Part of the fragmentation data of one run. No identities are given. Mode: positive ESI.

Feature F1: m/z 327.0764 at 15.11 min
# Mass|height
327.0782|1000
237.0036|119
227.1937|94
295.1664|85
254.1402|76
310.7375|71
294.9320|57
292.1981|46
111.0383|40
295.2208|32
309.2003|24
131.0690|22
310.9939|22
294.8884|21
292.2363|19
295.0271|19
291.2215|17
296.6899|10

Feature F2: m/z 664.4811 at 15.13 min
# Mass|height
664.4801|1000
662.9568|48
660.4733|45
656.1514|45
578.4463|45
402.8739|45
506.0167|44
608.0308|37
662.1832|31
560.2914|30
608.3881|27
89.0509|25
660.7341|24
661.6212|22
501.7803|22
639.8830|20
649.0931|18
605.0190|18

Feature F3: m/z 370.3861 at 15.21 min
# Mass|height
370.3871|1000
244.8116|53
334.1848|48
338.9178|31
325.2334|30
355.0652|29
339.1303|27
337.9361|25
338.2565|23
325.1580|19
361.8195|19
203.1770|18
217.8316|17
324.9147|15
312.8456|14
321.0422|12
324.8470|11
152.8062|8

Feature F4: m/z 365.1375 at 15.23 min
# Mass|height
365.1356|1000
333.1984|55
333.2821|48
333.1530|44
347.2187|34
347.3190|22
332.8784|17
335.0432|16
345.2031|11
334.0801|10
344.8302|9
363.4335|6
234.8996|6

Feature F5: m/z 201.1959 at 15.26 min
# Mass|height
201.1962|1000
136.9315|210
168.9874|61
168.8522|42
172.8757|40
181.1373|19
154.9970|16

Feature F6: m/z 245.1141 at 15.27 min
# Mass|height
245.1154|1000
227.0402|131
163.0732|67
228.9895|60
197.0272|42
173.1154|28
88.9218|9
213.0826|6

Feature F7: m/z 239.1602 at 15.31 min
# Mass|height
239.1605|1000
109.0997|128
222.0780|120
220.9278|82
206.9656|69
223.1691|69
218.9686|59
206.8800|42
223.7491|30
208.0651|23
150.1879|17
231.1226|16
111.1202|14
207.9548|9
224.0836|9
163.0770|8

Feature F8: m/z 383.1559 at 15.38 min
# Mass|height
351.1294|1000
351.2131|215
241.0651|178
333.1386|135
303.0174|97
338.2218|92
259.1658|91
365.1294|88
352.1333|85
268.9117|81
252.1430|77
343.7022|73
332.9555|70
268.9359|66
265.1443|64
225.1029|61
320.7027|57
305.2342|54

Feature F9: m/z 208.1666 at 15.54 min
# Mass|height
176.9601|1000
59.0486|914
87.0413|804
130.9432|708
78.9982|597
83.0485|551
84.9577|527
143.9770|388
121.8824|164
164.9429|161
79.0132|133
159.0536|98

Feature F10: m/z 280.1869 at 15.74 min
# Mass|height
206.0894|1000
150.0256|653
149.0226|425
205.0818|210
57.0704|69
262.0044|64
247.9926|33

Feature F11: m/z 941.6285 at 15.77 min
# Mass|height
663.4777|1000
301.1402|216
664.4813|114
497.3681|21
927.9236|19
305.0237|16
141.0706|16
941.6389|12
302.1400|10

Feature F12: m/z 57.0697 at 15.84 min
# Mass|height
57.0702|1000
56.9638|407

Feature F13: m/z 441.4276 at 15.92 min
# Mass|height
441.4240|1000
419.7119|57
242.2802|49
437.5056|39
393.0144|36
242.2171|33
343.0990|26
373.1504|24
340.8734|22
409.3395|22
202.2143|22
377.1360|21
409.1854|20
243.2832|18
433.2746|18
327.9619|17
409.2601|15
385.2768|15

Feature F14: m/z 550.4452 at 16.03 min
# Mass|height
550.4487|1000
89.0584|415
256.2623|249
321.2074|140
133.0841|110
514.1953|98
210.1857|93
370.7551|91
193.9608|86
471.3511|83
190.1186|82
257.2672|75
97.0618|74
458.1882|73
532.8710|73
486.2841|71
376.8319|70
71.0835|68

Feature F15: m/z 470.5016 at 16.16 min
# Mass|height
425.4453|1000
186.2173|88
99.0998|63
414.3737|58
105.9982|56
208.1698|51
290.7555|48
59.0675|43
156.9975|42
71.0829|40
203.2221|40
452.7511|34
226.1765|33
115.0560|33
450.0875|31
89.0592|30
270.3142|30
462.1161|27

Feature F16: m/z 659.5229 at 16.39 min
# Mass|height
659.5250|1000
498.3859|126
497.3841|47
221.1308|24
642.4977|20
499.3855|16
274.9833|12
235.1233|11
373.2309|8
501.0077|7
641.4824|7
498.9407|7
523.2590|6
655.7665|6
595.9832|6
643.4375|6
643.0826|5

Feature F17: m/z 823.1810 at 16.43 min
# Mass|height
823.1805|1000
237.0719|150
591.1436|130
89.0587|124
399.1027|120
207.0647|113
425.4420|100
621.1625|71
776.4745|70
496.3369|49
524.0726|46
803.1863|34
144.0746|33
239.2338|29
402.3803|26
341.3537|25
523.2567|25
208.0704|25

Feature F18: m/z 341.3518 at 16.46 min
# Mass|height
341.3517|1000
325.7254|38
127.1133|31
184.0739|19
323.1967|17
273.9495|16
117.0178|14
318.0984|13
101.1163|13
316.2053|12
279.1296|12
310.0189|11
323.2321|11
285.2753|11
309.1868|10
323.2505|9
323.2902|9
169.1198|9

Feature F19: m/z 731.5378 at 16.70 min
# Mass|height
184.0725|1000
185.0771|183
731.5341|111
447.4286|91
89.0577|86
133.0853|47
307.2198|45
232.1281|38
206.7773|36
178.1155|29
472.2487|27
252.1014|23
425.4546|23
307.0887|23
495.3258|22
71.0842|21
194.1504|21
191.1079|20

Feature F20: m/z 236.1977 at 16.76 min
# Mass|height
84.9567|1000
58.0725|470
112.9889|285
130.9656|74

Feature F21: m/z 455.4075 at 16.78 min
# Mass|height
455.4081|1000
213.1487|51
439.8676|34
272.9481|32
250.1701|20
325.2690|19
392.0598|19
149.1335|17
437.3196|17
423.0270|17
423.3186|15
327.2177|13
343.2780|12
424.2013|10
231.1549|10
438.3093|9
392.3070|8
405.2047|6

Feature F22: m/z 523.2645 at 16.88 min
# Mass|height
523.2635|1000
104.1062|329
184.0723|300
133.0840|36
506.3600|30
90.0632|28
333.1491|23
125.0001|23
183.0245|22
279.1963|22
185.0739|22
394.3125|22
239.0510|22
258.1120|21
86.0978|21
215.2214|21
196.0492|20
505.2431|19

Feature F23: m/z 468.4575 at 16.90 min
# Mass|height
58.0659|1000
299.2736|251
281.2641|188
184.0752|176
400.3977|164
115.0566|134
133.0842|116
102.0680|115
104.1049|104
124.0831|86
89.0606|80
355.3402|70
450.2938|65
97.0623|63
64.9765|60
371.1602|58
329.1718|57
99.1138|53

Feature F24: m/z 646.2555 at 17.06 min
# Mass|height
646.2523|1000
89.0582|556
307.2717|301
166.0880|286
308.2724|282
251.1215|269
517.3832|254
212.1335|249
289.1609|240
96.0190|208
571.9729|202
309.2023|186
101.0588|176
308.8352|162
448.7435|144
57.0694|141
485.3701|126
600.2564|125

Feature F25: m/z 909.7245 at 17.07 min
# Mass|height
425.4448|1000
133.1002|324
189.1109|105
171.1004|89
426.4492|82
149.0950|75
485.2888|43
85.0629|21
337.1997|20
111.0786|18
69.0332|16
153.0895|13
95.0850|13
214.2536|12
169.0856|11
69.0681|11
109.0634|10

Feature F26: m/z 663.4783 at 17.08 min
# Mass|height
663.4763|1000
551.3282|214
495.2646|104
497.3905|75
133.0864|65
89.0571|64
184.0709|59
166.0897|59
69.0310|41
498.3872|40
552.3238|34
280.6925|33
120.0791|33
607.3849|31
447.4361|29
338.3375|28
599.0808|27
572.5425|23

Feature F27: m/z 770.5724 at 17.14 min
# Mass|height
285.2888|1000
286.2928|532
133.0996|358
134.1020|160
189.1115|142
130.1579|109
171.0998|86
154.0948|70
149.0928|63
765.6369|61
108.0761|56
93.0702|49
57.0684|47
79.0530|40
417.3124|39
169.0836|34
80.0562|33
190.1133|33

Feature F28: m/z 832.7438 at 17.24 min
# Mass|height
221.1733|1000
250.1776|919
81.0176|371
266.1715|246
164.1039|176
104.1062|98
362.2978|94
94.0237|76
406.2922|72
206.1491|72
495.4246|68
574.2529|66
408.3072|57
447.4217|55
495.3011|53
178.1161|51
409.3908|47
251.1779|47

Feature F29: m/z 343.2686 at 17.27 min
# Mass|height
279.2164|1000
131.1616|223
130.1584|199
311.1640|91
307.1364|57
59.0300|39
74.0944|39
297.1939|31
297.2256|30
111.0433|30
219.0846|28
57.0718|28
58.0734|27
207.1217|27
101.0798|22
156.1054|22
191.1598|18
185.0264|16

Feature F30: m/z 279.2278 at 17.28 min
# Mass|height
149.0203|1000
241.0980|359
86.0943|327
240.0965|321
162.9425|128
135.1141|110
210.9627|94
134.9927|75
84.9574|74
95.1032|48
104.1059|38
235.2193|34
148.8239|32
123.8314|28
57.0676|19
186.9729|16
235.9661|15

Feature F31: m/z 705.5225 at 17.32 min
# Mass|height
184.0726|1000
185.0755|231
364.3376|85
186.0753|71
705.5237|67
365.3377|61
86.0958|46
363.3325|39
206.0545|26
60.0815|22
72.0785|18
468.2933|16
124.0767|16
98.9819|16
448.4290|15
673.3611|12
618.3718|10

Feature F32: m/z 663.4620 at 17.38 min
# Mass|height
607.3873|1000
551.3270|880
495.2665|588
439.1984|157
133.0840|103
383.1362|99
74.0680|79
497.3767|77
104.1034|77
80.9456|70
552.3226|57
491.0877|50
630.8961|48
608.3853|47
520.6436|43
546.2700|41
345.0384|39
90.0608|35

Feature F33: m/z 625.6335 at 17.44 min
# Mass|height
341.3507|1000
285.2895|673
342.3548|129
158.1913|117
191.1432|85
184.0735|56
260.8020|54
468.7821|52
57.0698|51
74.0970|46
286.2886|42
89.0576|40
184.0935|37
130.1562|33
312.0356|33
140.0776|27
519.2562|26
363.3346|25

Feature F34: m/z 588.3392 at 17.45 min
# Mass|height
588.3398|1000
370.1731|285
219.1751|171
241.1548|65
102.1268|60
152.0049|57
102.0669|54
565.7527|52
104.1049|44
392.2529|39
186.2206|36
359.3636|35
549.2573|35
570.4769|34
110.0753|32
417.3216|31
177.1143|30
572.2805|30

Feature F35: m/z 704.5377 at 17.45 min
# Mass|height
184.0730|1000
363.3315|335
364.3374|251
133.0824|248
371.0954|146
668.9039|136
671.9724|121
87.1001|120
594.3254|107

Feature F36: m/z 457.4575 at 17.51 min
# Mass|height
457.4601|1000
425.3014|68
101.1137|25
296.1367|22
112.0602|22
88.0262|20
115.0569|20
425.4340|19
379.2979|17
384.3779|17
103.0187|16
97.0428|15
368.2039|14
393.1894|14
76.0251|13
421.4210|13
131.1049|12
425.3334|12

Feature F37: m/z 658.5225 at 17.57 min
# Mass|height
497.3824|1000
57.0693|398
99.1178|125
498.3854|81
127.1125|43
85.1001|35
371.2740|27
173.1540|24
516.7766|21
450.2998|20
570.3542|18
89.0574|17
215.0797|16
104.1068|15
133.0779|13
626.5458|12

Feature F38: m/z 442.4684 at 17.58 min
# Mass|height
397.4142|1000
424.4314|104
186.2215|77
299.2735|76
281.2632|69
398.4184|57
159.1205|34
71.0869|29
102.0712|29
130.1560|28
187.2228|28
287.1696|26
384.3623|26
117.0721|23
104.1037|23
410.3812|23
407.3716|21
114.0741|21

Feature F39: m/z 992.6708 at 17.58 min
# Mass|height
496.3390|1000
497.3410|873
992.6692|390
104.1067|308
184.0720|206
651.4666|68
652.4760|59
498.3418|52
126.0899|47
650.4637|35
599.4442|35
617.1641|32
479.3313|32
667.4732|28
89.0588|26
478.3254|26
948.6664|16
750.6718|16

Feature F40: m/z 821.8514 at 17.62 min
# Mass|height
425.4450|1000
397.4143|999
369.3830|389
398.4180|173
453.4761|86
80.0516|45
130.1597|41
370.3844|40
426.4447|39
453.1833|36
424.4252|36
157.0855|33
184.0722|32
216.1046|29
186.2230|28
133.0860|27
425.2606|24
309.7188|24

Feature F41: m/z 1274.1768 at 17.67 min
# Mass|height
877.7706|1000
481.3668|342
878.7761|178
104.1047|20
601.0486|18
877.6650|16
84.9579|16
482.3656|15
1076.2552|14
482.7046|12
875.5446|11
419.3899|10

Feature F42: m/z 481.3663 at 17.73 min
# Mass|height
481.3657|1000
465.2970|36
465.3769|34

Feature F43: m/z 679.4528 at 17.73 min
# Mass|height
679.4484|1000
184.0714|958
647.5895|578
301.2660|352
240.1431|298
185.0773|290
357.3282|242
619.4357|211
297.1335|180
450.2935|165
251.1180|155
567.2839|128
539.9607|107
385.3525|103
464.3180|102
619.5577|99
290.2390|94
301.8623|85

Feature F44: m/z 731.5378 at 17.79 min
# Mass|height
184.0726|1000
663.4780|258
335.3028|209
419.3933|188
185.0753|136
731.5383|57
664.4836|50
335.1242|43
98.9810|37
497.3826|32
99.1159|27
265.1598|25
57.0690|23
186.0773|20
427.2391|17
380.2379|16
518.2512|16
197.1603|16

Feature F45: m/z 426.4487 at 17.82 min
# Mass|height
426.4478|1000
395.4045|100
339.3449|25
394.1797|16
370.3150|16
394.0157|10
410.7524|7
361.8688|7
411.1828|7
408.3400|6

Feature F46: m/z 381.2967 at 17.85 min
# Mass|height
381.2992|1000
57.0713|323
109.0977|163
217.1935|156
189.1615|139
123.1191|115
275.0616|111
82.0704|111
135.1142|106
119.0829|102
203.1763|97
195.1233|96
316.9379|96
215.1787|93
267.1646|84
149.1284|78
133.0986|76
281.2106|71

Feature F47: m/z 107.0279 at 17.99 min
# Mass|height
107.0289|1000
77.0161|234
75.0020|166
74.9298|142
89.0577|114
93.0081|106
50.0093|46
78.9483|36

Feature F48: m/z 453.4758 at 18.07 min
# Mass|height
453.4764|1000
242.2839|161
186.2194|137
214.2508|137
57.0682|53
222.9175|29
214.2193|25
60.0786|17
341.1058|15
403.2046|12
277.1972|10
243.1518|8
351.9071|7
85.1002|6
421.1920|6
356.1826|6

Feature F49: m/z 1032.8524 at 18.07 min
# Mass|height
664.4792|1000
663.4769|682
665.4821|103
982.7877|97
991.8260|92
925.6299|92
391.3641|86
72.0782|82
969.8000|78
864.7555|73
392.3712|49
958.7999|47
615.0844|44
615.3234|43
253.0650|39
281.1728|34
1032.8413|31
369.3813|31

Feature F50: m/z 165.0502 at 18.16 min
# Mass|height
132.9579|1000
165.0496|434
147.0414|131
88.9669|125
132.9003|86
133.0332|70
133.0222|66
135.0448|52
146.9949|29
100.9325|29
134.0215|24
101.0044|18
133.9539|12
131.9495|10

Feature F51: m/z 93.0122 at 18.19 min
# Mass|height
93.0123|1000
75.0015|252
62.9903|117
61.0269|70
60.9493|54
84.9593|24
60.9838|22
60.9898|7

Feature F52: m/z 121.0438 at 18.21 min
# Mass|height
88.9527|1000
121.0443|825
91.0327|80
93.0108|67
102.9991|60
90.9946|38
76.9976|37
92.9906|30
111.9766|27
59.0078|27
56.9417|24
84.9580|21
89.0194|15
89.0010|13
89.0858|11
103.0342|11

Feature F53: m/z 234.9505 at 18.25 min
# Mass|height
234.9507|1000
216.9400|144
203.0580|83
204.0050|79
225.9077|75
202.9968|62
199.0020|60
198.9397|57
188.9254|21
226.1423|11
216.9861|10
202.9539|10

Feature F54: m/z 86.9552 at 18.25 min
# Mass|height
86.9563|1000
58.9502|553
56.9422|357
55.0538|322
55.0022|277
62.9903|267
56.9659|96
70.9427|93
59.0509|74
53.9404|34
58.9919|25
84.9480|15

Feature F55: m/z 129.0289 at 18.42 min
# Mass|height
129.0292|1000
100.9307|263
97.0032|252
84.9590|220
109.0243|102
99.9662|81
68.9811|40
100.9914|37
98.9811|36
72.9587|31
56.9632|31
115.0111|24
96.9377|24
84.9857|11
100.9672|6
56.9401|5

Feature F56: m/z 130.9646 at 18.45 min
# Mass|height
84.9592|1000
130.9637|461
86.9725|118
113.0274|53
103.0132|48
98.9323|31
86.9490|29
100.9294|16
85.0059|13

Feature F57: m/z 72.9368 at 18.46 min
# Mass|height
72.9363|1000
60.9848|432
55.0550|200
51.9865|167
63.9869|135
64.4545|41
61.0137|28
51.6893|27
50.0717|26
55.0811|10

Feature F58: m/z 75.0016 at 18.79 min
# Mass|height
75.0012|1000
52.3294|16

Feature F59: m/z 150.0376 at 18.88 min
# Mass|height
117.9703|1000
119.9867|902
132.0283|763
150.0380|727
117.9877|405
102.9453|279
104.9641|216
84.9597|205
116.9849|167
119.9485|156
126.9528|96
87.9600|70
114.0686|68
55.9341|59
121.9557|53
103.9533|45
120.0200|44
89.9399|37

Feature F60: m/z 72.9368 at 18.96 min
# Mass|height
72.9362|1000
58.9688|434
51.9881|223
63.0004|157
59.4682|70
60.9869|66
61.6178|56
59.0356|54
52.0006|44
52.0157|14

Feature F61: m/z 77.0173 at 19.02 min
# Mass|height
75.0010|1000
77.0171|779
59.0289|259
59.0058|221
62.9812|132
56.9901|106
75.0309|24
57.0063|13

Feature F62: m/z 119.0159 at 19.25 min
# Mass|height
101.0075|1000
100.9306|173
119.0142|171
68.9810|90
86.9559|67
62.9817|59
88.9979|45
90.9019|43
90.9877|42
74.9524|34
75.0028|24
104.9621|24
87.9589|22
72.9368|14
90.9465|14
84.9519|13
91.0194|13
90.9754|11

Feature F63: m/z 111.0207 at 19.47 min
# Mass|height
93.0127|1000
111.0208|294
92.9998|146
92.9434|100
83.0103|46
78.9975|33
74.9287|30
87.9388|18
84.9622|18
60.9487|15

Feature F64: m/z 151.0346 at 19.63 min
# Mass|height
103.0131|1000
118.9211|384
88.9981|377
133.0210|300
100.9295|263
88.9687|239
132.9021|222
119.0093|207
86.9576|199
105.0017|184
118.9619|177
88.9548|171
108.9429|139
132.9504|139
120.9025|122
104.9568|117
72.9385|109
122.9443|106

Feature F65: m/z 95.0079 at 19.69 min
# Mass|height
95.0076|1000
76.9267|125
92.9915|101
76.9945|26
80.9919|22
64.9967|14

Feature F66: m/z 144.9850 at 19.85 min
# Mass|height
144.9865|1000
84.9592|756
116.9553|144
101.9829|122
107.0269|78
108.9557|73
98.9872|65
116.9825|49
86.0580|41
85.0906|33
101.0055|22
102.0036|15
84.9981|15
99.0453|13
108.9794|9

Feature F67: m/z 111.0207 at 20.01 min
# Mass|height
93.0122|1000
111.0223|426
75.0019|47
106.9620|46
92.9425|46
84.9593|45
69.0709|43
74.9291|32
82.9890|31
82.9608|24
92.8983|16
93.0623|13
62.9866|12

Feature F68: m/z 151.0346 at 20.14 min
# Mass|height
151.0344|1000
132.9594|478
133.0248|333
132.9022|81
132.9927|72
122.9472|46
95.0064|40
123.9440|38
123.0067|27
134.9408|22
122.9259|20
122.9665|18
74.9497|16
88.9661|12
114.9887|10
133.0645|7
122.9046|7
133.0859|7

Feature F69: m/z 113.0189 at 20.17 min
# Mass|height
95.0076|1000
113.0190|788
84.9601|225
94.9402|93
68.9827|82
92.9945|71
76.9279|53

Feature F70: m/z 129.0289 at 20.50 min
# Mass|height
97.0034|1000
56.9420|682
84.9587|398
79.0130|280
100.9317|267
55.9342|191
83.0073|140
72.9354|131
100.9507|122
85.0131|114
68.9820|108
115.0154|94
82.9405|93
85.0229|80
98.9384|63
109.0225|55
97.9315|48
74.9282|47

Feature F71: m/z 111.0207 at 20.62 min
# Mass|height
75.0016|1000
93.0116|519
60.9865|382
92.9995|234
62.9897|143
78.9844|85
74.9311|81
58.9683|73
63.0008|63
90.9959|63
82.9606|59
56.9634|35
58.9509|31
69.9548|27
92.9480|24
75.0403|12
93.0484|12
93.0585|11

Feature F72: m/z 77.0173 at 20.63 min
# Mass|height
77.0174|1000
67.9737|814
75.0022|795
58.9688|242
59.0075|161
69.7941|30
68.0085|22
75.0334|19
60.1886|19

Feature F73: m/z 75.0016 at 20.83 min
# Mass|height
75.0017|1000
65.9764|69

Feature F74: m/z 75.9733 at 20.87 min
# Mass|height
58.0332|1000
75.9697|38

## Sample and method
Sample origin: Mus musculus
Acquired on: 6545 Q-TOF LC/MS
Preparation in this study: BALF extracted with chloroform-methanol-water (1:3:1); LC-MS/MS on Agilent 6545 Q-TOF, Poroshell 120 SB-C18 column (2.1 x 100 mm, 2.7 um), positive electrospray.
Extract: chloroform-methanol-water (1:3:1)
Latitude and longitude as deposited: 40.00 N, 83.02 W
Material: bronchoalveolar lavage fluid
Health: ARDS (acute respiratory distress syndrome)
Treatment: IL-4 engineered extracellular vesicles
Dataset: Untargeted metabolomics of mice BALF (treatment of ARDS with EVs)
